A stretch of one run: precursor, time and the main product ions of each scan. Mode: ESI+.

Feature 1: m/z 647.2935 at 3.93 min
above 60% of base peak: [647.294]
below 5%: [647.229]

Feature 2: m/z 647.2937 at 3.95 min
above 60% of base peak: [647.295]
below 5%: [625.309 645.272]

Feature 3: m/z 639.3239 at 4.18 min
above 60% of base peak: [496.759 497.261]
5-25%: [258.145 381.212 411.726 412.226 497.764 555.288 556.292 612.306 613.312]
below 5%: [286.140 353.217 440.237 496.802 614.309]

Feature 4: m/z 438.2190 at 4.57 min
above 60% of base peak: [406.194]
5-25%: [224.090 407.198 438.220]
below 5%: [305.111 420.202]

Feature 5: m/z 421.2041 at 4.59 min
above 60% of base peak: [421.205]
5-25%: [196.095 223.106 239.101 305.111 348.151 377.191 403.195]
below 5%: [178.085 195.074 207.111 221.089 222.098 233.090 261.120 277.115 278.122 332.156 334.134 349.159 350.162 360.186 378.195 404.198 405.204 406.193]

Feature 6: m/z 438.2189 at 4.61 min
above 60% of base peak: [406.194]
25-60%: [407.198]
5-25%: [305.111 438.222]

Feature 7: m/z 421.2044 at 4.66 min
above 60% of base peak: [421.205]
5-25%: [207.111 223.105 239.100 250.116 277.115 335.143 348.153 377.191 403.194]
below 5%: [177.077 181.062 195.077 196.096 205.096 210.099 221.088 222.098 235.108 265.154 278.123 305.109 306.116 349.161 360.188 378.196 404.202]

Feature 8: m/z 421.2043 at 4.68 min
above 60% of base peak: [421.205]
5-25%: [195.076 196.096 223.106 239.100 250.117 305.110 348.153 377.192 403.197]
below 5%: [177.076 177.101 178.085 205.094 207.112 210.097 221.089 222.097 235.105 265.153 277.114 306.115 335.145 349.158 360.191 362.168 404.198 406.191]

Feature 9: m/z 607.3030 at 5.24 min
above 60% of base peak: [607.306]
5-25%: [391.196]
below 5%: [405.206 425.200]

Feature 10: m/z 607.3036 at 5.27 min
above 60% of base peak: [607.306]
5-25%: [391.193 405.208 425.199]
below 5%: [389.214]

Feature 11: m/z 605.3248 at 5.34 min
above 60% of base peak: [605.325]
5-25%: [389.214]
below 5%: [425.200]

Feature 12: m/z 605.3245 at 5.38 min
above 60% of base peak: [605.326]
5-25%: [389.213]
below 5%: [423.220]

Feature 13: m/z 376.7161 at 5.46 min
above 60% of base peak: [174.092 192.103 203.082 247.109 274.151 373.218]
25-60%: [146.063 158.098 173.105 185.166 201.103 204.089 213.160 219.113 221.128 231.150 237.125 254.161 259.143 272.170 274.188 374.221]
5-25%: [147.064 186.092 202.086 211.144 229.096 369.264]

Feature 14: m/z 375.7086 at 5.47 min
above 60% of base peak: [192.103 203.083 247.109 274.151 373.218]
25-60%: [146.063 173.106 174.093 221.129 229.099]
5-25%: [158.099 159.075 193.106 201.104 202.089 211.146 212.148 219.114 228.145 231.150 237.124 238.166 259.143 272.171 274.189 275.154 365.228 367.243]

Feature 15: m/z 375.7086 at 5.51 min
above 60% of base peak: [192.103 203.083 274.150 373.219]
25-60%: [146.062 173.105 174.094 247.109 272.171]
5-25%: [146.098 158.097 175.089 201.101 202.088 204.086 229.100 237.124 256.141 275.155]

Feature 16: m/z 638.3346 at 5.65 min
above 60% of base peak: [606.309 638.336]
25-60%: [607.312]
5-25%: [239.070 255.066 405.209 421.177 424.204 608.314]
below 5%: [224.090 237.056 422.176 439.187 455.178 456.164 505.228]

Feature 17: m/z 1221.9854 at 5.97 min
above 60% of base peak: [1221.991]
5-25%: [226.952]

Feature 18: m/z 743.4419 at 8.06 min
above 60% of base peak: [276.134 341.254 743.444]
25-60%: [171.114 199.145 205.098 270.182 369.249 440.286 440.322 468.316 511.359 539.354 545.306]
5-25%: [171.150 239.176 242.150 242.187 253.192 284.197 298.213 313.224 338.242 341.218 342.257 370.251 412.291 446.238]

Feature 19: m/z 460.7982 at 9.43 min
above 60% of base peak: [460.799]
25-60%: [446.803 447.303]
5-25%: [185.130 185.165 199.182 219.150 233.166 261.162 374.244 390.261 397.270 404.256 411.268 438.292 447.805 451.796 452.289 452.792]
below 5%: [434.273]

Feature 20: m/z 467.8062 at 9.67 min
above 60% of base peak: [467.807]
25-60%: [453.810]
5-25%: [157.135 199.181 233.165 261.160 397.270 411.265 448.290 454.311 454.812 459.295 459.795]
below 5%: [151.086 185.130 227.176 234.169 242.187 298.212 374.242 385.265 397.769 411.296 411.765 431.805 445.294 458.800 465.231]

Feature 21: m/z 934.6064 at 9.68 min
above 60% of base peak: [934.610]
below 5%: [934.829 934.894 934.972]

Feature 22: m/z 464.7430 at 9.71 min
above 60% of base peak: [453.809]
25-60%: [233.164 261.161 411.266 454.311 454.812 459.799]
5-25%: [157.136 185.129 199.182 227.174 264.170 298.211 374.243 380.275 385.270 388.750 397.270 397.772 411.769 445.291 448.288 458.799 459.295]

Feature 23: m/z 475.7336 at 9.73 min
above 60% of base peak: [461.796]

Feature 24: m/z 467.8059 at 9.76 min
above 60% of base peak: [467.808]
25-60%: [453.811]
5-25%: [157.135 199.180 227.176 233.166 261.159 262.923 380.274 397.270 411.264 448.290 449.292 454.313 454.812 459.298 465.232]

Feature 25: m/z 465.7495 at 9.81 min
above 60% of base peak: [337.251 412.284]
25-60%: [413.287]
5-25%: [209.133 213.163 241.194 319.243 320.245 338.255 355.265 414.290 430.294 431.300 453.810]

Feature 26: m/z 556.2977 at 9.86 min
above 60% of base peak: [553.360]
25-60%: [146.083 554.363]
5-25%: [147.046 157.087 164.093 165.055 171.118 183.066 195.117 205.102 209.080 211.097 232.132 246.149 305.138 306.149 315.158 329.136 411.721 419.718 420.218 420.726 421.231 429.729 438.737 511.283 552.265]

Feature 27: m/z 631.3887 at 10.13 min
above 60% of base peak: [531.376 631.392]
5-25%: [532.379 533.381 560.261]
below 5%: [561.264]

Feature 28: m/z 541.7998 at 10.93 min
above 60% of base peak: [541.801]
5-25%: [200.953]
below 5%: [538.246 538.791 539.250 539.289]

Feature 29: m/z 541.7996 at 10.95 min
above 60% of base peak: [541.801]
5-25%: [532.127 538.251]
below 5%: [200.953 226.955 307.191 537.362 538.794]

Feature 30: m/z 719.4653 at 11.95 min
above 60% of base peak: [719.467]
below 5%: [310.925 353.178 354.184 489.342 663.403 702.439 703.442]

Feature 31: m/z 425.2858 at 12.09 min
above 60% of base peak: [425.287]
below 5%: [425.355]

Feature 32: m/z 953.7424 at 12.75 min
above 60% of base peak: [953.744]
5-25%: [158.967 200.953 226.952]
below 5%: [297.297]

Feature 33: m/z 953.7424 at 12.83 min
above 60% of base peak: [953.745]
5-25%: [158.967 200.953 226.952 297.297 298.300]
below 5%: [530.431]

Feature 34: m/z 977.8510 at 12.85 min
above 60% of base peak: [977.853]
5-25%: [200.954 226.952]
below 5%: [411.186]

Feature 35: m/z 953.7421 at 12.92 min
above 60% of base peak: [953.744]
below 5%: [179.001 200.954 226.951 297.297 529.432]

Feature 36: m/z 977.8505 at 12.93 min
above 60% of base peak: [977.852]
5-25%: [158.966 200.952]
below 5%: [226.949 907.347 908.358]

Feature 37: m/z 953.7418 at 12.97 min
above 60% of base peak: [953.745]
below 5%: [200.954 226.951 297.298 432.282 445.332 529.427 951.723]

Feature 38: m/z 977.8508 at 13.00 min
above 60% of base peak: [977.853]
5-25%: [200.953 226.953]
below 5%: [332.292 938.864]

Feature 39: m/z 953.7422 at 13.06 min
above 60% of base peak: [953.744]
below 5%: [158.966 193.056 194.019 200.953 226.952 297.299 311.313 413.267 445.335 530.433 546.863]

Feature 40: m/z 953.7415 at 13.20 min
above 60% of base peak: [953.745]
below 5%: [179.003 193.054 200.954 226.952 267.036 277.151 297.299 298.300 311.315 315.306 529.428 530.428]

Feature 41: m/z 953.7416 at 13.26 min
above 60% of base peak: [953.746]
below 5%: [179.002 193.054 200.953 226.953 253.022 297.297 298.304 311.311 382.390 445.335 529.427]

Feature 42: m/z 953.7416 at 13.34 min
above 60% of base peak: [953.744]
below 5%: [158.965 179.002 193.055 200.953 226.952 264.097 278.147 297.297 311.310 329.324 378.913 445.336 529.428 949.820 950.823]

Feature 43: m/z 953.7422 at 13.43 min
above 60% of base peak: [953.744]
below 5%: [158.965 179.004 200.953 226.952 297.297 311.314 315.309 431.282 446.334 478.882 529.427 530.428]

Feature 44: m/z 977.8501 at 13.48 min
above 60% of base peak: [977.853]
below 5%: [200.954 226.951 937.862 938.863 939.860 940.856]

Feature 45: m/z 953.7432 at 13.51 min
above 60% of base peak: [953.744]
below 5%: [193.055 200.953 226.952 253.021 297.296 298.301 311.313 371.316 431.285 445.337 519.313 529.430 530.432 949.820 950.831]

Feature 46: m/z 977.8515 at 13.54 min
above 60% of base peak: [977.853]
below 5%: [158.966 200.952 226.953 504.886 937.858 938.865]

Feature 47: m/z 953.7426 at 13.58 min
above 60% of base peak: [953.745]
below 5%: [158.966 179.003 193.053 200.953 226.952 297.297 298.301 299.300 311.312 445.339 529.429 531.431 549.445 698.618]

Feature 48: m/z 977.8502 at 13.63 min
above 60% of base peak: [977.854]
5-25%: [938.868]
below 5%: [158.965 179.005 226.953 937.863 939.870 940.865]

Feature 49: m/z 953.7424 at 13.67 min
above 60% of base peak: [953.745]
below 5%: [158.966 179.001 193.055 200.954 226.953 264.097 265.093 297.298 311.313 315.309 329.321 445.336 529.430 530.430 531.431 950.823]

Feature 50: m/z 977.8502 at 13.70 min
above 60% of base peak: [977.853]
below 5%: [158.966 200.953 226.953 938.869 939.859 940.870]

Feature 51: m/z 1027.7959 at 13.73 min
above 60% of base peak: [1025.804 1027.800]
5-25%: [158.965 200.952 226.951 1024.868]

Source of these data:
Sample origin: Streptomyces
Instrument: Bruker maXis ESI Quadrupole TOF
Sample: extract: methanol, solid phase extraction; material: agar culture extract; medium: YPM agar
